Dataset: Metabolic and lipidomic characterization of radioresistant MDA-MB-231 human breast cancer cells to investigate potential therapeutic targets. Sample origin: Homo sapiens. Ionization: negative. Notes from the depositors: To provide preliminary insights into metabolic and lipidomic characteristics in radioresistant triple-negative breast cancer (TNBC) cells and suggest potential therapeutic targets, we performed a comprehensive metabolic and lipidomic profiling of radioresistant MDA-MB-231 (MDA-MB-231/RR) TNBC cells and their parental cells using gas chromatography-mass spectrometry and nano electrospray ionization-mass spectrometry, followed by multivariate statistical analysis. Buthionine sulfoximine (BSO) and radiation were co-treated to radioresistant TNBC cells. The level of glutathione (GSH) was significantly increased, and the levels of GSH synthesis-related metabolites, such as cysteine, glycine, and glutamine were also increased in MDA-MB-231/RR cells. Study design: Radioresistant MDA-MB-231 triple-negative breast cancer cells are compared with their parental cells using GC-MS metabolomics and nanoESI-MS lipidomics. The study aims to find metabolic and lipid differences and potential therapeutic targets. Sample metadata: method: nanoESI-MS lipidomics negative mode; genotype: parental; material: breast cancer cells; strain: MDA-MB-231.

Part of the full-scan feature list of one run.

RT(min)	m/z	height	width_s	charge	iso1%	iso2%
1.53	594.2	9.6e3	5	-	-	-
1.53	887.6	7.6e3	5	1	55	-
1.54	788.4	9.9e3	4	-	-	-
1.54	863.6	6.4e3	4	1	54	-
1.54	788.5	9.5e3	9	-	-	-
1.54	559.0	8.2e3	6	-	-	-
1.55	786.4	1.1e4	15	-	-	-
1.55	536.6	9.1e3	1	-	-	-
1.55	593.8	6.8e3	1	-	-	-
1.55	535.1	1.2e4	7	-	-	-
1.56	584.5	1.3e4	8	-	-	-
1.56	586.6	9.6e3	23	-	-	-
1.56	609.1	6.7e3	4	-	-	-
1.56	610.1	6.6e3	11	-	-	-
1.56	584.1	8.2e3	8	-	-	-
1.56	760.1	7.6e3	4	-	-	-
1.56	564.1	1.2e4	5	-	-	-
1.57	565.1	1.3e4	11	-	-	-
1.57	535.9	7.9e3	5	-	-	-
1.57	558.9	6.9e3	2	-	-	-
1.57	562.1	1.1e4	8	-	-	-
1.57	535.1	1.3e4	8	-	-	-
1.57	583.8	6.5e3	3	-	-	-
1.58	508.9	7.0e3	2	-	-	-
1.58	561.0	9.2e3	8	-	-	-
1.58	586.4	6.5e3	3	-	-	-
1.58	563.9	1.1e4	3	-	-	-
1.58	537.1	1.7e4	10	-	-	-
1.59	565.1	1.4e4	12	1	56	-
1.59	786.5	1.0e4	2	-	-	-
1.59	788.1	9.5e3	4	-	-	-
1.59	584.9	1.5e4	13	-	-	-
1.59	539.1	6.9e3	6	1	40	-
1.59	509.0	6.6e3	4	-	-	-
1.59	564.6	9.4e3	3	-	-	-
1.60	561.4	8.8e3	2	-	-	-
1.60	586.7	9.2e3	13	-	-	-
1.60	559.0	7.6e3	8	-	-	-
1.60	747.6	7.1e3	9	-	-	-
1.60	609.0	6.8e3	6	-	-	-
1.60	566.4	6.3e3	2	-	-	-
1.62	562.1	1.0e4	9	-	-	-
1.62	594.3	9.3e3	1	-	-	-
1.62	536.2	8.1e3	10	-	-	-
1.62	586.3	6.8e3	1	-	-	-
1.62	587.2	7.9e3	1	-	-	-
1.63	564.2	1.2e4	18	-	-	-
1.63	760.4	8.5e3	18	-	-	-
1.63	786.0	1.1e4	9	-	-	-
1.63	785.5	8.4e3	3	-	-	-
1.63	887.6	7.3e3	7	-	-	-
1.63	585.9	8.0e3	11	-	-	-
1.63	786.5	9.8e3	5	-	-	-
1.64	562.5	1.5e4	2	-	-	-
1.64	788.3	8.3e3	2	-	-	-
1.64	885.6	1.0e4	2	-	-	-
1.65	537.0	1.7e4	7	-	-	-
1.65	535.1	1.3e4	8	-	-	-
1.65	587.5	6.3e3	2	-	-	-
1.65	564.7	9.2e3	3	-	-	-
1.66	788.4	1.1e4	17	-	-	-
1.66	558.9	7.2e3	6	-	-	-
1.66	785.7	9.9e3	4	-	-	-
1.66	511.1	7.5e3	5	1	37	21
1.66	610.4	6.6e3	18	-	-	-
1.66	536.4	9.6e3	3	-	-	-
1.66	509.2	6.4e3	2	1	52	-
1.67	788.7	7.8e3	2	1	67	-
1.67	559.1	7.8e3	4	-	-	-
1.67	885.6	9.6e3	4	-	-	-
1.67	785.3	6.8e3	7	-	-	-
1.68	787.9	6.8e3	3	-	-	-
1.69	564.2	1.3e4	10	-	-	-
1.69	565.3	1.1e4	1	-	-	-
1.69	561.2	9.4e3	6	-	-	-
1.69	509.0	6.3e3	8	1	50	-
1.70	587.0	1.1e4	5	-	-	-
1.70	760.2	8.6e3	11	-	-	-
1.70	537.2	1.4e4	4	-	-	-
1.71	587.0	9.9e3	5	-	-	-
1.71	586.0	7.3e3	5	-	-	-
1.71	536.0	7.3e3	5	-	-	-
1.71	558.9	7.6e3	2	-	-	-
1.71	565.9	6.3e3	1	-	-	-
1.71	594.4	8.0e3	1	-	-	-
1.71	759.8	6.8e3	9	-	-	-
1.72	536.5	6.9e3	1	-	-	-
1.72	584.6	1.3e4	1	-	-	-
1.73	568.2	6.7e3	11	1	43	-
1.74	564.7	1.1e4	6	-	-	-
1.74	536.1	8.4e3	10	-	-	-
1.74	787.5	6.8e3	11	-	-	-
1.74	786.4	1.1e4	15	-	-	-
1.74	594.2	1.0e4	14	1	53	-
1.74	885.6	9.1e3	4	-	-	-
1.75	585.0	1.6e4	15	-	-	-
1.75	887.6	6.8e3	4	-	-	-
1.75	566.1	9.0e3	12	-	-	-
1.75	787.0	8.6e3	15	-	-	-
1.75	537.0	1.6e4	7	-	-	-
1.75	788.5	1.1e4	2	-	-	-
1.76	586.0	8.1e3	8	-	-	-
1.76	585.2	1.3e4	2	-	-	-
1.76	785.7	1.0e4	4	-	-	-
1.76	509.1	7.3e3	10	-	-	-
1.77	760.5	8.2e3	12	-	-	-
1.77	536.3	7.2e3	4	-	-	-
1.77	561.6	7.5e3	2	-	-	-
1.77	747.6	7.2e3	11	-	-	-
1.77	535.8	6.7e3	3	-	-	-
1.77	594.2	9.3e3	4	-	-	-
1.77	584.0	6.3e3	3	-	-	-
1.77	564.3	1.1e4	2	-	-	-
1.78	565.1	1.3e4	8	-	-	-
1.78	563.0	2.1e4	17	-	-	-
1.78	535.1	1.3e4	10	-	-	-
1.78	887.7	7.2e3	3	1	51	-
1.78	586.9	1.0e4	3	-	-	-
1.79	564.0	1.3e4	6	-	-	-
1.79	560.9	9.2e3	8	-	-	-
1.79	885.6	8.7e3	5	-	-	-
1.79	586.3	6.3e3	2	-	-	-
1.80	537.3	1.2e4	1	1	51	-
1.80	583.1	6.8e3	1	-	-	-
1.80	887.6	6.5e3	3	-	-	-
1.80	560.6	6.6e3	4	-	-	-
1.80	564.2	1.2e4	2	-	-	-
1.80	788.7	8.4e3	1	-	-	-
1.80	760.6	7.6e3	6	1	74	17
1.81	886.6	7.0e3	6	-	-	-
1.81	747.6	6.9e3	3	-	-	-
1.81	584.5	1.2e4	2	-	-	-
1.81	586.8	8.6e3	4	-	-	-
1.81	566.2	8.4e3	10	1	42	-
1.82	759.9	6.3e3	2	-	-	-
1.82	594.2	9.4e3	4	-	-	-
1.82	537.1	1.6e4	5	-	-	-
1.83	536.5	9.1e3	2	-	-	-
1.83	536.0	7.9e3	5	-	-	-
1.83	587.3	7.6e3	1	-	-	-
1.83	559.1	6.9e3	6	-	-	-
1.83	562.3	1.1e4	5	-	-	-
1.83	785.3	6.9e3	6	-	-	-
1.83	609.1	6.9e3	15	-	-	-
1.84	585.2	1.2e4	2	-	-	-
1.84	564.1	1.1e4	5	-	-	-
1.84	885.6	8.6e3	7	-	-	-
1.84	610.8	6.5e3	7	-	-	-
1.85	786.1	1.0e4	7	-	-	-
1.85	558.8	7.6e3	12	1	57	-
1.85	565.8	6.4e3	2	-	-	-
1.86	584.4	1.0e4	1	-	-	-
1.86	563.3	1.9e4	2	-	-	-
1.86	594.2	9.4e3	2	1	52	-
1.86	586.1	7.0e3	4	-	-	-
1.86	747.6	6.5e3	2	-	-	-
1.86	561.9	8.0e3	4	-	-	-
1.86	536.1	7.2e3	7	-	-	-
1.87	887.7	6.5e3	1	-	-	-
1.87	596.5	6.4e3	2	-	-	-
1.87	584.8	1.5e4	8	-	-	-
1.88	564.4	1.1e4	2	-	-	-
1.88	760.4	8.0e3	8	-	-	-
1.88	564.8	1.2e4	1	-	-	-
1.88	536.7	1.1e4	1	-	-	-
1.88	785.5	7.8e3	6	-	-	-
1.88	585.7	6.8e3	2	-	-	-
1.89	559.1	7.9e3	10	-	-	-
1.89	887.6	6.8e3	3	-	-	-
1.89	584.3	1.1e4	4	-	-	-
1.90	534.6	8.8e3	1	-	-	-
1.90	535.0	1.2e4	5	-	-	-
1.90	786.7	8.7e3	4	-	-	-
1.90	594.2	9.6e3	2	-	-	-
1.90	785.7	8.5e3	2	-	-	-
1.90	586.6	6.8e3	2	-	-	-
1.91	562.2	8.5e3	2	-	-	-
1.91	536.5	6.8e3	1	-	-	-
1.91	585.7	7.1e3	2	-	-	-
1.92	564.4	1.1e4	3	-	-	-
1.92	565.3	1.1e4	2	-	-	-
1.92	788.7	8.6e3	2	-	-	-
1.92	887.6	7.5e3	3	-	-	-
1.92	535.1	1.2e4	6	-	-	-
1.92	787.4	6.6e3	12	-	-	-
1.93	594.2	9.5e3	2	1	60	-
1.93	583.2	6.4e3	15	-	-	-
1.93	562.1	9.0e3	3	-	-	-
1.93	566.3	6.8e3	3	-	-	-
1.93	786.1	1.1e4	8	-	-	-
1.93	760.0	7.0e3	3	-	-	-
1.93	583.3	6.5e3	4	-	-	-
1.94	539.2	6.8e3	12	-	-	-
1.94	566.0	7.5e3	4	-	-	-
1.94	887.6	6.4e3	2	1	64	-
1.94	787.1	9.2e3	13	-	-	-
1.95	536.7	1.3e4	1	-	-	-
1.95	561.6	7.2e3	1	-	-	-
1.95	611.0	7.3e3	6	-	-	-
1.96	863.6	7.4e3	6	1	60	-
